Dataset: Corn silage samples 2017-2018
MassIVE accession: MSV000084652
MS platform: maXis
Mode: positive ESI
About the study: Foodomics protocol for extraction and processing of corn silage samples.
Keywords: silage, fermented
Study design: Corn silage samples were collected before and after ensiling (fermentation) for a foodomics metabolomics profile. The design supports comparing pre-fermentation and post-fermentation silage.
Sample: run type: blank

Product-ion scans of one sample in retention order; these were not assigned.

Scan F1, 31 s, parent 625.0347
393.9702:2 455.9899:2 475.9970:3 477.9896:5 540.0073:12 558.0165:4 622.0294:100 623.0319:20

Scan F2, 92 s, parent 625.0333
393.9718:2 455.9898:2 475.9953:3 477.9890:5 540.0065:12 558.0170:4 622.0287:100 623.0317:20

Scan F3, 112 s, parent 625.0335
393.9727:3 455.9892:3 475.9953:2 477.9894:5 540.0063:12 541.0103:2 558.0159:4 622.0288:100 623.0319:20

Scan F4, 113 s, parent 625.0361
393.9720:3 455.9888:2 475.9952:3 477.9907:5 540.0069:12 558.0171:4 622.0292:100 623.0319:20

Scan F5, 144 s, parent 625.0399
393.9729:3 455.9872:2 475.9937:3 477.9901:5 540.0067:12 558.0186:4 622.0288:100 623.0317:19

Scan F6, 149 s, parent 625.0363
393.9713:2 413.9792:2 455.9888:2 475.9940:2 477.9913:4 540.0070:12 558.0172:4 622.0288:100 623.0322:20

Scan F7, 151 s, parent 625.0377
393.9719:3 455.9885:2 475.9945:3 477.9893:5 540.0071:13 558.0179:4 622.0284:100 623.0314:20

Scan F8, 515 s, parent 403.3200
95.0859:6 111.0464:5 121.0657:7 123.0437:26 123.0806:8 137.0591:9 137.0963:6 179.0692:10 195.1049:6 197.0785:15 239.0937:6 401.2561:6 401.3082:7 403.3185:100

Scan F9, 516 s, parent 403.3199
97.0675:5 111.0856:8 123.0425:21 123.0815:23 132.9853:5 137.0583:11 165.0506:6 179.0673:7 194.0882:7 197.0801:6 203.1492:5 213.1095:5 255.1251:7 312.1494:5 401.2277:5 401.3065:8 403.3192:100

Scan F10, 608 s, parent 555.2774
123.0424:100 123.0827:18 137.0586:37 163.0736:22 179.0700:19 181.0843:41 193.0850:37 195.0992:27 197.0791:46 209.0800:27 211.0941:19 221.1178:20 223.0954:24 237.1145:46 249.1095:18 251.0925:19 251.1265:40 255.1232:19 265.1408:22 267.1209:27 279.1193:26 283.1163:25 293.1362:23 295.1200:42 295.1530:33 309.1671:30 311.1482:38 553.2880:22

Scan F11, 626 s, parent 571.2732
121.0997:22 123.0433:100 137.0580:59 153.0932:21 165.0556:28 181.0851:35 193.0853:38 195.0989:26 197.0790:35 209.0785:38 211.0950:20 223.0959:28 235.1330:22 237.1100:21 251.1279:26 253.1048:24 255.1218:20 267.1217:28 281.1370:25 283.1193:22 293.1376:22 295.1144:24 295.1540:22 311.1472:50 323.1485:37 327.1419:26 329.1589:36 569.2955:22

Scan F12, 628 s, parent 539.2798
121.0630:22 123.0428:46 123.0823:16 137.0582:24 163.0752:18 177.0887:21 179.0698:24 181.0847:20 193.0844:30 195.0986:28 209.0815:34 223.0960:18 235.1319:30 237.1112:46 251.1285:35 253.1049:15 265.1107:15 267.1227:19 277.1411:16 279.1227:25 282.2803:100 283.2831:35 293.1370:26 295.1158:26 295.1523:33 299.3050:23 309.1320:16 537.2629:23

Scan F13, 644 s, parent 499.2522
99.0447:19 109.1020:30 111.0817:17 123.0422:100 123.0821:57 125.0225:21 137.0579:20 163.0744:20 177.0906:26 179.0685:40 179.1062:17 181.0841:50 193.0838:29 195.1027:28 197.0798:50 209.0780:46 223.0938:25 235.1333:19 237.1108:80 249.1111:20 251.1282:17 253.1082:23 255.1231:21 267.1198:23 295.1526:30 367.1721:16 369.1907:17 497.2589:21

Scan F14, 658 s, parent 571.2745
97.0664:25 99.0466:27 113.0615:26 121.0643:27 123.0427:100 123.0820:38 137.0591:50 137.0982:28 179.1062:34 181.0857:66 193.0845:36 195.1002:56 197.0802:49 209.0805:59 223.0984:26 225.0759:28 235.1309:26 237.1100:61 253.1085:47 255.1201:28 267.1216:34 295.1531:43 311.1503:47 323.1464:35 325.1633:44 327.1419:37 329.1600:56 569.4871:32

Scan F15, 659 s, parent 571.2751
97.0661:36 109.0676:29 113.0604:34 121.0634:40 123.0427:100 123.0825:54 137.0594:64 137.0973:29 177.0896:29 179.0689:36 179.1056:37 181.0851:59 193.0845:48 195.1015:28 197.0800:45 209.0784:71 223.0958:46 237.1113:54 253.1066:29 255.1241:28 267.1222:57 281.1394:27 295.1498:51 311.1471:69 323.1476:31 325.1620:30 329.1596:53 569.4877:30

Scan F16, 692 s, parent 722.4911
99.0454:2 137.0590:2 181.0865:4 193.0851:2 195.1023:3 197.0801:4 209.0803:4 211.0945:3 237.1105:3 337.1654:2 351.1731:2 383.1465:2 439.2079:20 440.2076:3 495.2680:84 496.2703:26 497.2729:4 551.3288:100 552.3322:34 553.3384:7 607.3909:94 608.3953:40 609.3985:7 663.4543:62 664.4565:24 665.4598:8 685.4345:36 686.4415:7

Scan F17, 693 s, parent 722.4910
123.0428:4 137.0593:3 197.0801:3 209.0794:4 237.1127:2 251.1253:2 323.1470:2 383.1394:3 439.2049:18 440.2118:5 495.2669:100 496.2715:29 497.2761:5 551.3300:97 552.3328:41 553.3364:8 607.3909:87 608.3928:32 609.3995:7 663.4520:53 664.4557:26 665.4601:5 685.4359:33 686.4384:7

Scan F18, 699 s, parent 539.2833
97.0658:20 109.1036:13 123.0422:47 123.0820:29 153.0531:13 177.0893:13 179.0687:17 179.1071:18 181.0860:26 193.0843:14 195.1007:20 223.0957:22 235.1325:21 237.1115:36 251.1271:19 267.1219:21 279.1207:21 281.2962:22 282.2805:100 283.1163:14 283.2832:28 293.1364:21 295.1168:30 295.1514:33 299.3089:28 323.1474:13 351.1785:22 537.2733:15

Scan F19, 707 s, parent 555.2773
97.0665:28 113.0612:29 121.1028:31 123.0430:100 123.0819:31 137.0576:85 137.0980:40 151.0781:28 163.0745:34 179.0688:42 181.0842:59 193.0855:55 195.0996:37 197.0802:49 209.0779:79 223.0955:30 235.1307:42 237.1113:94 251.1259:72 253.1065:37 265.1037:36 267.1206:33 283.1169:36 293.1342:45 295.1151:37 295.1541:59 311.1467:55 553.2708:42

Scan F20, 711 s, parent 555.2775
99.0457:37 109.1034:27 121.1015:26 123.0432:100 123.0811:50 125.0217:31 137.0589:49 163.0737:27 165.0544:33 169.0882:37 179.0701:33 181.0851:51 193.0862:47 195.0983:48 197.0807:32 209.0801:56 223.0945:25 237.1118:69 238.1148:30 251.1251:33 253.1064:46 255.1227:41 267.1210:33 293.1407:32 295.1540:61 307.1513:25 311.1462:40 555.2748:27

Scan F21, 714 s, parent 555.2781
97.0662:28 121.0640:22 121.1015:25 123.0423:100 123.0814:34 137.0588:42 179.0697:47 181.0865:67 195.1025:56 197.0813:36 209.0814:35 211.0951:24 223.0935:33 235.1321:33 237.1107:55 251.0892:24 253.1066:25 267.1220:46 279.1210:33 293.1386:43 295.1178:46 295.1472:33 297.1309:31 307.1548:25 311.1469:49 313.1628:27 553.2968:31 555.2817:40

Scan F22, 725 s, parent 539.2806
123.0436:30 123.0820:11 137.0584:14 165.0554:8 177.0891:12 179.0690:14 181.0841:20 193.0851:10 195.1011:9 197.0798:10 209.0789:19 221.1144:10 223.0952:14 235.1320:9 237.1115:18 251.1244:10 253.1091:11 267.1229:16 277.1423:10 279.1212:13 281.2966:18 282.2801:100 283.1167:10 283.2841:18 295.1532:17 299.3073:25 311.1497:13 537.2603:13

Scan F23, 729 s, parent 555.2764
121.0639:20 123.0422:100 137.0591:43 165.0527:20 179.0719:20 181.0851:70 191.0689:20 193.0845:39 195.1014:46 197.0799:45 207.1007:23 209.0791:57 223.0962:26 237.1113:40 251.1260:44 253.1057:24 267.1243:24 269.1363:21 283.1171:20 295.1172:51 295.1531:52 297.1291:20 309.1318:31 309.1686:21 311.1476:59 323.1487:24 353.1589:20 553.2789:20

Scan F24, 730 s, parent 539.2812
97.0669:13 123.0438:46 123.0820:20 137.0589:18 153.0555:12 179.0712:16 181.0836:24 193.0854:17 195.1001:22 197.0797:22 209.0802:29 221.1170:20 235.1310:17 237.1099:42 251.1299:20 253.1045:16 265.1057:12 279.1235:12 279.1531:13 281.2974:19 282.2796:100 283.2834:19 293.1409:14 295.1164:30 295.1524:28 299.3079:31 537.2542:21 539.2780:15

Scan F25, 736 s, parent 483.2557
121.0629:20 123.0431:100 137.0582:32 138.0640:20 164.0826:27 177.0903:34 179.0702:40 179.1059:20 181.0852:48 193.0866:36 195.1015:30 197.0786:36 209.0793:72 221.1158:28 223.0936:29 235.1331:31 237.1120:75 251.1272:52 253.1052:28 267.1222:34 277.1415:23 279.1238:22 283.1170:24 295.1543:28 309.1336:22 323.1465:20 481.2390:25 483.2577:27

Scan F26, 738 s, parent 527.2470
123.0431:100 137.0587:36 138.0661:16 153.0526:19 179.0688:24 181.0853:44 193.0834:45 195.1017:20 197.0796:45 207.1008:18 209.0805:74 211.0975:20 223.0958:30 235.1316:23 237.1099:47 239.1302:16 251.0887:15 251.1244:24 253.1093:22 255.1225:18 265.1036:17 267.1212:60 271.1201:16 283.1164:30 295.1513:24 309.1671:18 323.1501:17 527.2440:16

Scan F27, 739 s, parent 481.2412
121.0622:26 123.0421:100 137.0585:25 163.0753:23 177.0906:27 179.0701:44 181.0850:27 193.0852:43 195.1015:23 197.0796:20 209.0791:41 223.0957:24 235.1298:32 237.1112:96 249.1109:27 251.1268:36 253.1049:17 253.1444:18 265.1051:18 267.1216:24 279.1580:17 293.1368:31 295.1509:29 309.1328:18 349.1635:18 479.2296:18 479.2644:24 481.2359:27

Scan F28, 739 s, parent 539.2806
123.0429:100 137.0585:43 163.0741:26 177.0883:36 179.0702:36 179.1064:19 181.0850:44 191.0685:30 193.0851:40 195.1012:38 197.0806:35 209.0792:55 223.0952:39 235.1309:29 237.1109:71 251.1253:38 253.1071:23 267.1216:26 277.1042:20 277.1432:24 279.1231:21 282.2801:74 293.1357:32 295.1169:26 295.1509:54 307.1523:23 351.1749:19 537.2665:33

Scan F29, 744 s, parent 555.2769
121.0633:34 123.0429:100 137.0591:35 163.0754:34 165.0527:21 179.0697:23 181.0844:56 193.0855:44 197.0795:54 209.0798:54 223.0947:23 235.0950:22 235.1320:32 237.1114:81 251.1281:28 253.1061:31 255.1212:21 265.1060:27 267.1200:26 279.1221:23 283.1182:24 293.1369:23 295.1156:32 295.1497:25 309.1315:32 309.1696:27 311.1485:50 555.2766:24

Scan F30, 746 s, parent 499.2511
121.0652:19 123.0423:100 137.0576:28 164.0813:19 165.0546:18 177.0914:33 179.0698:51 181.0838:71 193.0846:32 195.1017:52 197.0803:48 207.1011:21 209.0792:36 223.0962:44 235.1311:42 237.1126:90 239.0886:20 251.1277:34 253.1059:32 253.1433:19 255.1226:21 267.1226:32 283.1149:25 293.1344:31 295.1499:40 367.1736:24 497.2697:21 499.2497:27

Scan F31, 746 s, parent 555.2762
123.0420:100 137.0589:37 165.0533:20 177.0900:21 179.0695:40 181.0842:40 193.0856:47 195.1000:46 197.0790:32 209.0830:38 211.0958:30 221.1153:24 223.0955:38 235.1328:27 237.1102:70 251.0918:19 251.1256:29 253.1045:37 265.1053:21 267.1216:42 279.1198:30 293.1360:35 295.1174:44 295.1547:27 309.1653:24 311.1490:34 323.1443:33 553.2924:29

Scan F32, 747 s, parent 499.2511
121.0647:24 123.0421:100 137.0581:58 165.0527:17 177.0896:26 179.0691:36 179.1069:15 181.0852:47 193.0848:23 195.1010:38 197.0789:38 209.0796:37 221.1168:18 223.0960:26 235.1317:18 237.1101:62 251.0911:18 251.1268:24 253.1054:33 255.1221:22 267.1233:35 281.1377:17 283.1142:20 295.1529:33 309.1321:16 351.1775:16 497.2708:18 499.2511:22

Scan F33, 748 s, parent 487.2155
123.0427:84 124.0462:14 137.0578:36 165.0550:20 179.0701:12 179.1051:15 181.0851:27 193.0848:25 195.0995:22 197.0805:48 209.0796:100 210.0842:19 211.0951:24 221.1164:11 223.0964:35 235.1352:12 237.1083:12 251.1270:13 253.1375:11 255.1244:12 267.1231:29 269.1404:13 271.1161:14 279.1221:15 283.1166:19 291.1575:12 297.1319:21 341.1647:11

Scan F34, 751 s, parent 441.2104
121.0635:32 123.0429:100 137.0589:31 163.0754:23 165.0532:17 177.0899:31 179.0689:52 181.0851:57 193.0842:40 195.1002:34 197.0793:35 209.0795:79 211.0934:18 221.1142:22 223.0965:25 225.0748:15 235.1315:35 237.1113:81 251.0896:26 251.1279:36 253.1044:30 255.1216:25 267.1202:23 283.1138:18 295.1552:32 311.1471:23 439.2262:15 441.2042:30

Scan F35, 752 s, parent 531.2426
121.0621:22 123.0428:100 137.0582:55 151.0733:22 165.0555:34 177.0901:20 179.0717:20 181.0868:24 193.0863:41 195.1009:39 197.0798:75 209.0817:40 211.0952:42 223.0962:24 237.1114:39 251.1265:29 253.1068:38 255.1220:25 265.1058:24 267.1200:39 271.1165:33 283.1172:23 293.1745:20 295.1542:23 311.1462:20 529.2650:33 529.4218:30 529.4557:35

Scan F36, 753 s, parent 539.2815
123.0423:100 137.0583:42 165.0555:20 179.0697:34 181.0845:45 193.0863:25 195.1004:34 197.0813:22 209.0800:47 221.1146:36 223.0958:38 235.0950:26 235.1329:34 237.1110:71 251.1271:42 255.1214:24 267.1217:38 281.1010:25 281.1363:29 282.2788:33 293.1375:40 293.1736:32 295.1170:38 295.1532:42 309.1316:31 351.1796:23 537.2590:42 539.2799:35

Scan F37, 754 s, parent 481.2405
123.0433:100 137.0588:29 163.0757:18 177.0909:36 179.0695:40 179.1059:27 181.0851:31 193.0858:43 195.1013:29 197.0788:28 209.0802:43 223.0962:30 235.1335:21 237.1116:98 251.1288:45 253.1052:19 267.1207:20 279.1223:20 279.1570:19 283.1139:17 293.1357:25 295.1180:22 295.1548:23 349.1640:19 351.1823:22 479.2322:24 479.2566:26 481.2386:30

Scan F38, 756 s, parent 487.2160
121.0639:16 123.0428:79 125.0220:15 137.0578:64 177.0931:15 179.0699:19 181.0864:52 191.0701:15 193.0855:18 195.1000:21 197.0781:70 207.1002:27 209.0796:100 211.0955:15 223.0947:29 235.1333:15 237.1110:19 253.1090:17 255.1221:20 265.1021:14 265.1415:17 267.1222:24 283.1171:29 297.1355:18 311.1432:16 357.1514:22 485.3893:18 487.2113:16

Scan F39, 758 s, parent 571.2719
121.0639:25 123.0430:100 137.0585:55 177.0900:17 181.0855:55 183.0653:28 193.0853:39 195.1016:36 197.0801:52 209.0789:71 211.0944:27 221.1174:21 223.0952:29 237.1107:60 251.1244:27 255.1220:22 267.1221:42 271.1133:24 295.1170:23 295.1525:34 309.1326:19 309.1674:21 311.1452:42 323.1495:25 325.1635:26 327.1421:23 329.1571:27 569.2957:29

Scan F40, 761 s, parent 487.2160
121.0644:17 123.0423:91 137.0586:47 165.0537:13 179.0698:33 181.0863:34 193.0835:21 195.0992:27 197.0810:59 207.0998:14 209.0790:100 221.1184:13 223.0938:30 225.0739:15 237.1105:20 239.0888:15 251.1271:16 255.1238:29 265.1072:14 267.1204:30 281.1360:20 283.1153:35 297.1302:20 323.1464:13 325.1682:15 327.1443:15 357.1497:15 485.2404:18

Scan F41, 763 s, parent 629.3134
123.0429:83 125.0218:20 137.0584:53 181.0863:33 183.0633:20 193.0857:31 195.1003:45 197.0799:80 209.0803:100 211.0929:22 223.0946:43 235.1334:28 237.1135:61 251.1238:30 253.1066:39 255.1228:24 267.1190:20 295.1148:24 295.1535:45 307.1504:22 309.1335:21 311.1484:62 323.1460:68 325.1630:33 327.1429:49 329.1579:66 341.1606:34 369.1883:20

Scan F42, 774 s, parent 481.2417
123.0431:100 137.0584:29 163.0741:15 177.0900:29 179.0693:30 181.0842:30 191.0701:15 193.0865:32 195.1010:22 197.0791:20 209.0795:26 223.0950:20 235.0953:20 235.1305:23 237.1108:57 249.1092:15 251.1266:16 253.1064:24 265.1060:17 267.1196:19 277.1380:16 283.1168:15 293.1385:27 295.1514:20 351.1792:17 479.2157:16 479.2609:21 481.2428:21

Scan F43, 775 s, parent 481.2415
121.0633:33 123.0434:95 137.0587:41 163.0746:22 165.0530:22 177.0899:37 179.0705:52 179.1029:23 181.0844:44 191.0681:19 193.0863:51 195.1000:43 209.0812:47 221.1176:19 223.0953:36 235.0933:19 235.1296:38 237.1123:100 251.1274:27 253.1405:24 277.1434:29 293.1383:28 293.1750:19 295.1142:23 295.1511:47 311.1459:22 351.1799:19 479.2560:39

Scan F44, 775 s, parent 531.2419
121.0624:13 123.0429:100 137.0589:46 179.0677:24 181.0847:36 193.0845:32 195.1001:18 197.0799:53 209.0807:31 211.0932:25 223.0954:28 235.1294:11 237.1128:20 239.0883:15 251.0881:14 251.1289:16 253.1438:13 255.1219:37 267.1217:18 271.1184:20 283.1187:18 311.1473:19 329.1590:20 529.2679:16 529.3503:12 529.3793:17 529.4241:21 529.4653:18

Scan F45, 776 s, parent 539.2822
123.0425:100 137.0581:35 177.0891:21 179.0698:31 181.0860:49 193.0839:37 195.1019:28 197.0797:27 207.0992:20 209.0804:35 221.1153:32 223.0939:22 235.1319:41 237.1104:52 251.1261:39 253.1043:24 267.1233:23 277.1422:20 282.2789:36 283.1168:27 293.1391:25 293.1705:28 295.1158:44 295.1502:32 351.1797:25 537.2593:29 537.3117:22 539.2772:20

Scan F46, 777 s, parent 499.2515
121.0645:19 123.0435:100 137.0583:25 163.0741:20 165.0519:20 177.0903:16 179.0689:38 181.0845:32 193.0860:21 195.1003:27 197.0789:22 209.0796:31 211.0962:16 223.0948:35 235.1302:21 237.1115:61 239.0915:13 251.1254:21 253.1050:25 253.1416:19 255.1204:19 267.1215:29 283.1155:21 295.1542:25 311.1465:21 497.2366:12 497.2681:22 499.2514:27

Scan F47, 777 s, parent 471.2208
123.0432:99 137.0588:53 179.0687:24 179.1088:19 181.0850:51 193.0827:41 195.0992:17 197.0810:32 207.1010:19 209.0803:100 211.0949:20 221.1179:19 223.0969:38 235.1340:19 237.1117:40 251.1267:22 265.1039:21 265.1440:17 267.1220:54 271.1157:19 281.1407:25 283.1167:29 295.1537:20 311.1483:25 323.1467:18 341.1564:24 469.2409:18 471.2173:27

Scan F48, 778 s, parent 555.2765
121.0637:26 123.0433:100 137.0583:43 163.0745:28 179.0688:34 181.0853:46 193.0844:43 195.0994:39 197.0796:51 207.1024:21 209.0799:43 221.1137:34 223.0958:21 235.1318:33 237.1113:82 251.1289:28 253.1066:21 255.1208:22 265.1049:22 267.1212:29 295.1163:35 295.1540:36 307.1539:25 309.1686:28 311.1483:48 323.1498:23 553.2771:34 555.2784:32

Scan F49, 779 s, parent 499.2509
121.0644:29 123.0427:93 137.0587:45 165.0544:31 177.0915:20 179.0676:28 179.1043:19 181.0860:47 193.0855:40 195.1006:48 197.0800:22 209.0803:47 221.1173:26 223.0950:21 235.1311:33 237.1106:100 251.1272:21 253.1055:27 253.1415:19 255.1216:27 267.1228:27 293.1376:21 295.1523:33 309.1679:22 311.1515:23 325.1656:18 497.2389:20 497.2704:24

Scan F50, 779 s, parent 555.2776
123.0432:100 137.0585:53 163.0739:25 179.0691:31 181.0847:36 193.0841:27 195.1009:48 197.0801:58 209.0791:43 221.1149:20 223.0983:23 235.1313:25 237.1109:62 239.0909:25 251.1249:62 253.1058:23 267.1216:20 277.1419:19 281.1363:20 295.1163:37 295.1528:33 297.1370:19 307.1538:26 309.1325:29 311.1495:28 313.1659:19 553.2730:24 555.2788:23

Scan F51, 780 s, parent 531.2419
123.0423:100 137.0592:54 165.0535:19 177.0909:16 179.0703:27 179.1041:18 181.0847:66 193.0855:35 195.0996:33 197.0795:78 207.0994:19 209.0806:55 211.0948:31 217.1066:21 223.0961:24 237.1107:31 251.1267:17 253.1060:25 255.1198:43 267.1214:41 271.1176:35 283.1136:20 293.1416:19 295.1505:20 325.1613:22 529.3790:17 529.4169:20 529.4579:17

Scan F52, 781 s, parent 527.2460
123.0433:100 137.0569:47 163.0728:33 179.0702:31 181.0856:70 191.0692:23 193.0840:34 195.1008:35 197.0793:54 207.0986:25 209.0798:71 211.0957:27 221.1156:23 223.0966:48 237.1113:57 249.1121:27 251.0900:22 251.1256:29 253.1073:26 265.1060:19 265.1426:20 267.1226:58 279.1216:25 283.1148:39 295.1514:27 311.1464:27 525.2679:34 527.2494:21
